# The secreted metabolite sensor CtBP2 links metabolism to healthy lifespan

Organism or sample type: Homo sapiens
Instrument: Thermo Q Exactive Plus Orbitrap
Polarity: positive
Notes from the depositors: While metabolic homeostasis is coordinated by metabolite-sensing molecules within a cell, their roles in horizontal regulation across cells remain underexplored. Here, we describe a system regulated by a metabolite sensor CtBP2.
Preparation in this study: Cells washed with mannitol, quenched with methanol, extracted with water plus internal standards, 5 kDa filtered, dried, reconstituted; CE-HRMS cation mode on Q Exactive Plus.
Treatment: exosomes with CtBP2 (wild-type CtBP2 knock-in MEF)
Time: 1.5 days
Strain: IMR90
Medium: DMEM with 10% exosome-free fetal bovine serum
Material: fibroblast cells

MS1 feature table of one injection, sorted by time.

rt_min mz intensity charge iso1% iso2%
18.38 254.102 3.2e4 - - -
18.39 194.032 1.7e4 - - -
18.39 208.081 1.2e4 - - -
18.39 130.050 3.4e4 - - -
18.39 339.132 1.2e4 - - -
18.41 106.050 4.7e4 1 4 -
18.41 113.059 1.4e4 - - -
18.41 170.042 1.3e4 - - -
18.42 192.086 8.2e4 1 8 -
18.42 259.092 1.4e4 1 16 -
18.43 169.086 1.1e4 - - -
18.46 238.107 4.1e4 1 16 -
18.47 220.081 5.8e4 1 10 -
18.48 304.113 1.5e4 - - -
18.48 141.091 1.4e4 - - -
18.49 177.050 6.5e4 - - -
18.50 165.076 3.2e4 - - -
18.51 353.116 4.8e4 1 18 -
18.51 164.984 2.9e4 - - -
18.52 182.995 1.2e4 - - -
18.52 305.097 1.2e4 - - -
18.53 157.086 1.4e4 - - -
18.56 69.113 4.8e4 - - -
18.56 87.080 3.5e4 - - -
18.58 129.054 1.2e4 - - -
18.59 141.091 1.3e4 - - -
18.61 340.080 1.1e5 1 11 5
18.66 118.086 1.2e5 - - -
18.66 129.054 1.2e4 - - -
18.69 263.087 3.8e4 1 10 -
18.72 234.953 2.3e4 - - -
18.73 291.082 5.2e4 1 10 -
18.73 291.032 1.7e4 - - -
18.74 339.102 4.1e4 - - -
18.74 661.176 1.5e4 1 34 -
18.75 304.066 2.2e4 - - -
18.76 152.055 1.2e5 - - -
18.76 643.146 3.5e4 1 26 8
18.76 453.146 2.5e4 1 14 -
18.76 269.050 1.8e4 - - -
18.77 157.010 7.8e4 1 6 -
18.77 99.008 1.7e4 - - -
18.77 71.013 1.2e4 - - -
18.77 322.969 1.2e4 - - -
18.78 130.050 1.1e5 - - -
18.78 255.512 1.2e4 - - -
18.80 344.058 6.2e4 - - -
18.80 660.172 5.8e4 - - -
18.80 360.032 2.7e4 1 13 -
18.80 665.128 2.3e4 - - -
18.80 322.086 1.2e4 - - -
18.81 554.145 1.8e4 1 16 -
18.81 134.044 1.3e4 - - -
18.81 172.984 1.3e4 - - -
18.82 176.055 1.2e5 1 6 -
18.82 87.080 3.9e4 - - -
18.83 233.076 7.3e4 1 9 -
18.84 141.091 1.4e4 - - -
18.84 622.040 1.2e4 - - -
18.85 264.071 4.7e4 1 14 -
18.85 305.097 3.4e4 1 13 -
18.86 286.053 1.3e4 - - -
18.87 473.101 1.3e4 1 23 -
18.88 84.044 8.3e4 - - -
18.91 157.086 1.3e4 - - -
18.92 84.044 1.3e5 1 4 -
18.93 193.034 4.1e4 1 9 -
18.93 247.985 1.9e4 - - -
18.93 259.087 1.5e4 - - -
18.94 118.086 1.5e5 - - -
18.94 312.128 3.6e4 1 13 -
18.94 147.076 3.4e4 1 6 -
18.94 229.974 1.4e4 - - -
18.95 797.243 2.0e4 - - -
18.96 152.032 9.9e4 1 4 -
18.96 74.096 5.5e4 - - -
18.96 813.217 3.5e4 1 38 8
18.96 168.005 3.4e4 1 8 -
18.96 410.116 2.8e4 1 17 -
18.96 297.048 1.5e4 - - -
18.96 131.047 1.3e4 - - -
18.96 164.037 1.1e4 - - -
18.97 175.023 3.2e4 - - -
18.97 114.066 2.7e4 1 7 -
18.98 210.061 1.9e4 1 10 -
19.00 148.060 2.1e4 - - -
19.02 334.110 1.8e4 1 12 -
19.03 205.068 2.0e4 - - -
19.06 152.969 1.4e4 - - -
19.09 141.091 1.5e4 - - -
19.09 113.060 1.3e4 - - -
19.10 157.086 1.4e4 - - -
19.11 69.113 4.8e4 - - -
19.14 69.113 5.0e4 - - -
19.14 132.958 3.2e4 - - -
19.14 122.974 1.5e4 - - -
19.14 180.979 1.3e4 - - -
19.15 194.048 1.4e4 - - -
19.16 141.091 1.5e4 1 14 -
19.17 168.979 5.3e4 - - -
19.17 164.984 3.7e4 - - -
19.17 200.113 1.9e4 - - -
19.17 170.979 1.5e4 - - -
19.17 198.097 1.5e4 - - -
19.17 387.146 1.4e4 - - -
19.17 163.060 1.1e4 - - -
19.18 292.102 2.2e4 - - -
19.19 113.060 1.3e4 - - -
19.25 137.029 1.6e4 - - -
19.25 163.060 1.5e4 - - -
19.27 261.060 1.4e4 - - -
19.28 211.023 1.2e5 1 10 -
19.28 229.034 4.9e4 1 13 -
19.29 243.050 2.7e4 - - -
19.32 172.006 4.7e4 1 7 5
19.33 118.086 1.2e5 - - -
19.33 141.091 1.5e4 - - -
19.34 113.060 1.2e4 - - -
19.35 84.960 5.5e4 - - -
19.35 166.986 1.6e4 - - -
19.42 118.086 1.2e5 - - -
19.42 113.059 1.1e4 - - -
19.42 218.138 2.0e4 - - -
19.47 141.091 1.4e4 - - -
19.47 113.060 1.2e4 - - -
19.48 129.054 1.2e4 - - -
19.49 118.086 1.3e5 - - -
19.49 659.984 3.7e4 1 13 -
19.49 205.068 1.8e4 - - -
19.49 387.146 1.7e4 - - -
19.49 221.042 1.5e4 - - -
19.49 198.097 1.3e4 - - -
19.52 170.979 1.4e4 - - -
19.54 113.060 1.3e4 - - -
19.54 169.086 1.2e4 - - -
19.55 175.023 3.0e4 - - -
19.55 69.112 1.3e4 - - -
19.56 87.080 3.6e4 - - -
19.59 129.018 8.5e4 - - -
19.64 132.958 2.2e4 - - -
19.65 195.038 1.1e4 - - -
19.67 118.086 1.4e5 - - -
19.68 222.060 2.1e4 - - -
19.69 240.071 2.0e4 - - -
19.69 270.081 1.1e4 - - -
19.70 73.065 5.5e4 - - -
19.70 111.008 4.7e4 - - -
19.70 292.958 3.5e4 1 10 13
19.70 278.979 1.9e4 - - -
19.71 438.980 2.7e4 1 15 17
19.71 132.958 1.8e4 - - -
19.71 631.007 1.6e4 1 24 25
19.71 219.994 1.5e4 - - -
19.71 212.007 1.3e4 - - -
19.71 409.019 1.2e4 - - -
19.72 402.087 6.5e4 1 16 3
19.72 165.039 1.6e4 - - -
19.73 215.016 1.0e5 - - -
19.73 111.008 4.2e4 1 7 -
19.73 175.022 1.1e4 - - -
19.74 87.080 4.3e4 - - -
19.74 140.006 1.7e4 - - -
19.75 114.066 2.4e4 - - -
19.75 556.091 2.3e4 1 18 -
19.77 73.065 4.6e4 - - -
19.80 118.086 1.4e5 - - -
19.80 423.017 2.3e4 1 20 -
19.80 364.064 7.2e4 - - -
19.80 230.990 4.6e4 - - -
19.87 113.059 1.2e4 - - -
19.89 174.022 2.8e4 - - -
19.90 69.113 4.3e4 - - -
19.91 87.080 3.3e4 - - -
19.91 132.958 1.8e4 - - -
19.93 118.086 1.3e5 - - -
19.93 113.060 1.2e4 - - -
19.96 331.283 2.9e4 - - -
19.97 141.091 1.6e4 - - -
19.98 136.953 1.5e4 - - -
19.99 169.086 1.2e4 - - -
19.99 644.010 1.2e4 1 11 -
19.99 118.086 1.3e5 - - -
19.99 141.091 1.3e4 - - -
20.00 170.979 1.4e4 - - -
20.01 87.080 3.7e4 - - -
20.04 332.094 1.4e4 - - -
20.06 69.113 4.2e4 - - -
20.06 292.102 1.2e4 1 17 -
20.07 88.112 3.5e4 - - -
20.07 137.029 1.3e4 - - -
20.07 166.986 1.2e4 - - -
20.10 326.107 5.2e4 - - -
20.11 73.065 5.0e4 - - -
20.11 169.086 1.1e4 - - -
20.13 132.958 2.8e4 - - -
20.17 113.060 1.3e4 - - -
20.19 117.018 2.1e4 - - -
20.19 249.155 1.3e4 - - -
20.21 118.086 1.3e5 - - -
20.22 117.018 1.9e4 - - -
20.25 87.080 3.7e4 - - -
20.25 101.023 1.7e4 - - -
20.26 117.018 1.8e4 - - -
20.27 251.076 3.9e4 1 11 -
20.27 132.958 2.5e4 - - -
20.27 659.984 2.0e4 1 23 -
20.27 170.979 1.2e4 - - -
20.28 137.029 1.8e4 1 14 13
20.28 166.986 1.6e4 - - -
20.29 69.113 4.2e4 - - -
20.29 133.080 4.1e4 - - -
20.29 286.113 1.4e4 - - -
20.31 133.074 1.1e4 - - -
20.32 65.060 1.2e5 - - -
20.32 87.080 3.6e4 - - -
20.34 113.060 1.2e4 - - -
20.39 133.080 4.2e4 - - -
20.39 87.080 3.6e4 - - -
20.40 73.065 5.2e4 - - -
20.41 118.086 1.2e5 - - -
20.42 132.075 1.3e4 - - -
20.44 118.086 1.3e5 - - -
20.45 249.155 1.7e4 - - -
20.46 113.060 1.3e4 - - -
20.47 194.032 4.1e4 - - -
20.47 87.080 3.6e4 - - -
20.50 73.065 5.3e4 - - -
20.53 141.091 1.4e4 - - -
20.54 194.032 4.3e4 1 6 -
20.54 297.988 2.2e4 - - -
20.54 152.969 1.2e4 - - -
20.57 213.040 2.6e4 1 5 -
20.57 213.046 1.1e5 1 2 -
20.59 845.148 1.3e4 1 19 -
20.60 118.086 1.3e5 - - -
20.60 212.048 1.6e4 1 21 -
20.60 212.036 1.4e4 - - -
20.60 739.632 1.2e4 - - -
20.61 234.025 2.3e4 - - -
20.62 634.114 4.7e4 - - -
20.65 113.059 1.3e4 - - -
20.68 113.059 1.2e4 - - -
20.69 118.086 1.4e5 - - -
20.70 132.958 3.0e4 - - -
20.70 170.979 1.4e4 - - -
20.70 184.995 1.3e4 - - -
20.71 69.113 4.5e4 - - -
20.71 69.112 1.3e4 - - -
20.73 141.091 1.5e4 - - -
20.79 69.113 5.3e4 - - -
20.81 113.060 1.5e4 - - -
20.82 87.080 3.7e4 - - -
20.83 69.112 1.6e4 - - -
20.84 73.065 4.8e4 - - -
20.84 111.011 1.8e4 - - -
20.87 69.113 5.3e4 - - -
20.91 61.040 1.3e4 - - -
20.95 69.113 5.6e4 - - -
20.97 73.065 4.8e4 - - -
20.99 132.077 2.5e4 - - -
20.99 137.029 1.4e4 1 16 -
21.01 118.086 1.3e5 - - -
21.01 141.091 1.6e4 1 17 -
21.04 132.958 1.8e4 - - -
21.05 98.984 4.0e4 - - -
21.05 113.059 1.4e4 - - -
21.06 137.029 1.3e4 - - -
21.07 65.060 1.3e5 - - -
21.11 69.113 5.6e4 - - -
21.16 113.059 1.3e4 - - -
21.17 141.091 1.4e4 - - -
21.18 137.029 1.6e4 - - -
21.18 166.986 1.2e4 - - -
21.19 113.060 1.1e4 - - -
21.20 99.044 1.2e4 - - -
21.20 69.113 5.2e4 - - -
21.20 132.958 2.3e4 - - -
21.22 183.086 7.9e4 - - -
21.23 200.113 1.2e4 - - -
21.25 118.086 1.3e5 - - -
21.26 69.113 5.4e4 - - -
21.26 169.086 1.2e4 - - -
21.30 69.113 5.6e4 - - -
21.30 99.044 1.3e4 - - -
21.31 118.086 1.2e5 - - -
21.38 69.112 1.6e4 - - -
21.40 113.059 1.2e4 - - -
21.43 113.059 1.2e4 - - -
21.51 137.029 1.3e4 - - -
21.51 169.086 1.2e4 - - -
21.54 132.958 1.9e4 - - -
21.56 73.065 5.3e4 - - -
21.58 113.059 1.3e4 - - -
21.60 69.113 5.4e4 - - -
21.61 118.086 1.2e5 - - -
21.65 141.091 1.5e4 - - -
21.65 118.086 1.2e5 - - -
21.65 345.105 6.1e4 1 12 2
21.65 113.060 1.3e4 - - -
21.66 132.958 1.9e4 - - -
21.68 65.060 1.3e5 - - -
21.70 69.113 5.6e4 - - -
21.70 141.091 1.5e4 - - -
21.73 118.086 1.2e5 - - -
21.73 69.113 5.6e4 - - -
21.74 69.112 1.6e4 - - -
21.74 99.044 1.3e4 - - -
21.75 73.065 4.6e4 - - -
21.77 65.060 1.3e5 - - -
21.79 69.112 1.5e4 - - -
21.80 169.086 1.1e4 - - -
21.81 69.113 5.8e4 - - -
21.84 99.044 1.2e4 - - -
21.84 141.091 1.6e4 - - -
21.87 169.086 1.1e4 - - -
21.89 73.065 5.0e4 - - -
21.90 132.958 2.3e4 - - -
21.97 118.086 1.2e5 - - -
